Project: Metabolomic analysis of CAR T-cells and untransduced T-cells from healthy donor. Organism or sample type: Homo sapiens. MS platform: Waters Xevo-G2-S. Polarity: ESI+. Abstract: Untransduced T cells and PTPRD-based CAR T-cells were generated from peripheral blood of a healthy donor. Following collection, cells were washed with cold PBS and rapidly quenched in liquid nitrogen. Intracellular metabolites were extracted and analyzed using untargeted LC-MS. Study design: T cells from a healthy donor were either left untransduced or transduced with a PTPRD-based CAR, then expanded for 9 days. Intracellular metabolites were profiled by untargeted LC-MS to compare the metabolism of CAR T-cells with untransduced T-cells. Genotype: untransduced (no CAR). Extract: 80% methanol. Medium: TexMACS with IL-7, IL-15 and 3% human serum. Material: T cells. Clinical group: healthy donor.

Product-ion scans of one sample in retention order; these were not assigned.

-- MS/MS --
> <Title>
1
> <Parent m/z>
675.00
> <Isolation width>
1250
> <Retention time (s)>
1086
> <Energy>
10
ProductMz;Abund
84.97;9
133.10;10
149.03;15
184.09;100
201.06;10
227.22;24
279.11;11
283.29;8
309.30;14
357.17;14
371.19;10
385.21;9
399.34;8
443.37;12
469.37;33
470.37;10
487.40;12
525.42;12
531.43;12
569.44;11
575.46;11
619.49;10
663.51;14
685.49;11
707.55;8
760.65;13
771.58;11
801.64;14

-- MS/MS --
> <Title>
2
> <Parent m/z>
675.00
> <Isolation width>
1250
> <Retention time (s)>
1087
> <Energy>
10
ProductMz;Abund
84.97;9
133.10;10
149.03;15
184.09;100
201.06;10
227.22;24
279.12;11
283.29;8
309.30;14
357.18;14
371.19;10
385.21;9
399.34;8
443.37;12
469.37;32
470.37;10
487.40;12
525.42;9
531.43;12
569.45;13
575.46;11
619.49;11
663.52;14
685.49;11
760.65;13
761.65;8
771.59;10
801.64;10

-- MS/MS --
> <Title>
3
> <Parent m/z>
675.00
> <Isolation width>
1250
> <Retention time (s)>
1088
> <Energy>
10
ProductMz;Abund
84.97;10
133.10;10
149.03;15
184.09;100
201.06;10
227.22;24
279.12;11
283.29;9
309.30;9
310.33;9
357.18;14
371.19;10
385.21;8
399.34;8
443.37;13
469.37;31
470.37;10
487.40;13
531.43;12
569.44;8
575.46;12
619.49;11
663.51;14
685.49;10
707.55;7
727.55;13
760.65;13
801.64;7

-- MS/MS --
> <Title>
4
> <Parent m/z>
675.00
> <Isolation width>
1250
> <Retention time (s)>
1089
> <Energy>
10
ProductMz;Abund
84.97;10
133.10;11
149.03;13
184.09;100
201.06;10
227.22;26
270.26;9
279.12;11
283.29;9
310.34;19
311.33;9
357.18;15
371.19;11
385.21;9
399.34;8
443.37;13
469.37;27
470.37;8
487.40;14
531.43;12
575.46;12
619.49;11
663.51;15
685.49;10
707.55;8
727.55;11
757.61;13
760.65;12

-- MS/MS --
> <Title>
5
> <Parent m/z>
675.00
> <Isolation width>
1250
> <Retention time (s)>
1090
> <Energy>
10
ProductMz;Abund
84.97;11
133.10;11
149.03;12
184.09;100
201.06;11
227.22;31
270.26;11
279.12;12
283.29;9
310.34;20
311.33;10
357.18;16
371.19;11
385.21;9
399.34;9
429.35;9
443.37;13
469.37;24
487.40;13
531.43;13
575.46;13
619.49;12
663.51;15
685.49;10
707.55;8
757.61;23
758.61;10
760.65;13

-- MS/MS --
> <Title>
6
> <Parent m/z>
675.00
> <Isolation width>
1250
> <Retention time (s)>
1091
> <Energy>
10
ProductMz;Abund
84.97;11
133.10;11
149.03;10
184.09;100
201.06;10
227.22;34
270.26;12
279.12;12
310.34;12
311.32;9
357.18;15
371.19;11
385.21;10
399.34;9
429.35;8
443.37;13
469.37;19
487.40;13
531.43;12
575.46;12
619.49;12
663.52;14
685.49;9
757.61;32
758.61;14
760.65;14
761.65;9
851.68;9

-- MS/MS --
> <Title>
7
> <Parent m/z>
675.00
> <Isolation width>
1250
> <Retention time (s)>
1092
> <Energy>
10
ProductMz;Abund
84.97;11
133.10;11
149.03;9
184.09;100
201.06;10
227.22;35
270.26;12
279.12;12
283.29;7
357.18;16
371.19;11
385.21;9
399.34;8
429.35;8
443.37;13
469.37;15
487.40;13
531.43;12
575.46;12
619.49;11
663.52;14
685.49;8
707.55;8
757.61;37
758.61;17
760.65;13
761.65;8
851.68;9

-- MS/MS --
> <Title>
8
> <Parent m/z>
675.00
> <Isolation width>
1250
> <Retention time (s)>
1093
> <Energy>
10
ProductMz;Abund
84.97;11
133.10;11
149.03;8
184.09;100
201.06;12
227.22;36
270.26;14
279.12;13
323.25;11
357.18;15
371.19;11
385.21;9
399.34;8
429.35;8
443.37;12
469.37;14
487.40;13
531.43;12
575.46;12
599.50;11
619.49;11
663.51;13
685.49;8
707.55;8
757.61;38
758.61;16
760.65;12
851.68;9

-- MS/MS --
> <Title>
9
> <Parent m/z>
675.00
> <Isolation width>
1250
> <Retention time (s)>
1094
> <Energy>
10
ProductMz;Abund
84.97;9
133.10;9
184.09;100
201.06;10
227.22;31
270.26;13
279.12;11
323.25;26
357.18;14
371.19;10
385.21;9
429.35;8
443.37;11
469.37;11
487.40;11
531.43;11
575.46;11
599.50;12
619.49;10
663.51;11
685.49;8
707.55;8
757.61;31
758.61;14
760.65;13
761.65;8
771.59;8
851.68;8

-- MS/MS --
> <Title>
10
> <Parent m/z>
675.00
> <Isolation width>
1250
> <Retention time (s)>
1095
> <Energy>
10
ProductMz;Abund
84.97;9
133.10;10
184.09;100
201.06;11
227.22;27
270.26;15
279.12;12
323.25;36
357.18;14
371.19;10
385.21;8
399.34;8
429.35;8
443.30;11
443.37;10
469.37;11
487.40;10
531.43;11
575.46;11
599.50;10
619.49;9
663.52;12
685.49;8
707.55;8
757.61;25
758.61;11
760.65;14
761.66;9

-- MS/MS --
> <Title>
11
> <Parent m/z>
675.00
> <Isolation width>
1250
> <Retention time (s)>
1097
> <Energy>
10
ProductMz;Abund
84.97;9
133.10;11
184.09;100
201.06;10
227.22;24
270.26;15
279.12;11
323.25;34
357.18;15
371.19;10
385.21;9
399.34;8
429.35;8
443.31;11
443.37;10
469.37;11
487.40;11
531.43;11
575.46;11
619.49;10
663.51;12
685.49;8
707.55;8
727.55;10
757.61;20
758.61;9
760.65;14
761.65;9

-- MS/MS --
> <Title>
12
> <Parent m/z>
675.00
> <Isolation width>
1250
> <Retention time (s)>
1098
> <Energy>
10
ProductMz;Abund
84.97;12
133.10;12
184.09;100
201.06;12
227.22;24
242.30;8
270.26;15
279.12;14
323.25;28
357.18;17
371.19;12
385.21;10
399.34;9
429.35;9
443.31;9
443.37;12
469.37;11
487.40;13
531.43;12
575.46;14
619.49;11
663.51;13
707.55;9
727.56;9
757.61;17
760.65;13
761.65;10
815.69;8
